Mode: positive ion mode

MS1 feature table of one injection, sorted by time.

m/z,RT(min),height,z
141.920,13.11,3.1e1,-
572.425,13.12,3.2e1,-
614.474,13.13,3.9e1,-
380.324,13.13,3.1e1,-
454.364,13.14,3.7e1,-
424.356,13.15,3.8e1,-
440.344,13.16,4.3e1,-
410.350,13.19,5.7e1,1
143.958,13.21,5.1e1,-
396.336,13.21,3.8e1,-
512.396,13.22,4.9e1,-
121.957,13.23,3.4e1,-
484.379,13.24,5.8e1,-
702.532,13.25,3.0e1,-
572.419,13.26,3.4e1,-
165.983,13.26,3.3e1,-
422.366,13.26,3.0e1,-
528.396,13.27,4.3e1,-
498.385,13.27,3.5e1,-
468.375,13.28,3.8e1,-
512.395,13.29,4.5e1,-
614.471,13.29,4.1e1,-
112.516,13.30,4.2e1,-
141.982,13.31,5.5e1,-
223.985,13.31,4.1e1,-
468.366,13.31,3.4e1,-
658.494,13.32,3.9e1,-
149.020,13.33,3.4e1,-
440.346,13.34,5.9e1,-
335.273,13.34,3.4e1,-
143.956,13.34,4.8e1,-
658.508,13.37,3.3e1,-
424.357,13.39,4.8e1,-
440.350,13.39,5.2e1,-
570.448,13.39,4.4e1,1
438.365,13.40,3.6e1,-
403.220,13.41,4.4e1,-
149.951,13.44,9.7e1,-
141.980,13.44,5.8e1,-
154.972,13.45,3.4e1,-
182.958,13.45,8.0e1,-
570.449,13.46,4.1e1,-
482.390,13.47,4.3e1,-
484.375,13.48,6.7e1,-
438.372,13.48,4.2e1,-
396.341,13.49,3.6e1,-
403.226,13.50,4.6e1,-
223.987,13.50,4.4e1,-
104.504,13.50,3.6e1,-
746.545,13.51,5.3e1,-
702.529,13.52,4.6e1,-
834.613,13.52,3.3e1,-
140.994,13.53,4.9e1,-
158.964,13.53,4.1e1,-
102.506,13.54,8.3e1,-
422.358,13.54,3.0e1,-
614.467,13.55,6.0e1,-
151.951,13.55,5.1e1,-
158.961,13.56,4.3e1,-
165.988,13.56,3.3e1,-
140.993,13.57,5.0e1,-
329.155,13.57,3.1e1,-
438.378,13.58,4.7e1,-
570.446,13.59,5.3e1,-
223.984,13.60,5.4e1,-
834.601,13.60,4.4e1,-
529.424,13.60,3.2e1,-
154.963,13.61,3.5e1,-
482.389,13.61,4.5e1,-
528.405,13.62,5.5e1,-
396.333,13.63,3.7e1,-
102.127,13.63,3.4e1,-
186.974,13.64,6.2e1,-
410.354,13.64,6.0e1,-
243.882,13.64,3.1e1,-
572.428,13.65,4.2e1,-
878.623,13.65,3.3e1,-
438.375,13.66,4.8e1,-
512.395,13.66,3.4e1,-
157.999,13.66,3.8e1,-
422.367,13.66,3.7e1,-
335.273,13.67,3.6e1,-
408.348,13.67,3.2e1,-
614.473,13.68,6.3e1,-
410.349,13.69,5.4e1,-
403.224,13.70,6.9e1,-
143.959,13.70,6.8e1,-
440.360,13.70,6.1e1,-
151.948,13.70,5.9e1,-
113.963,13.70,3.9e1,-
421.350,13.70,3.4e1,-
425.203,13.70,3.4e1,-
394.337,13.70,3.1e1,-
747.551,13.71,3.9e1,-
556.431,13.72,3.5e1,-
482.397,13.72,5.2e1,-
639.272,13.72,3.8e1,-
791.585,13.72,3.2e1,-
572.437,13.73,3.7e1,-
512.395,13.74,3.6e1,-
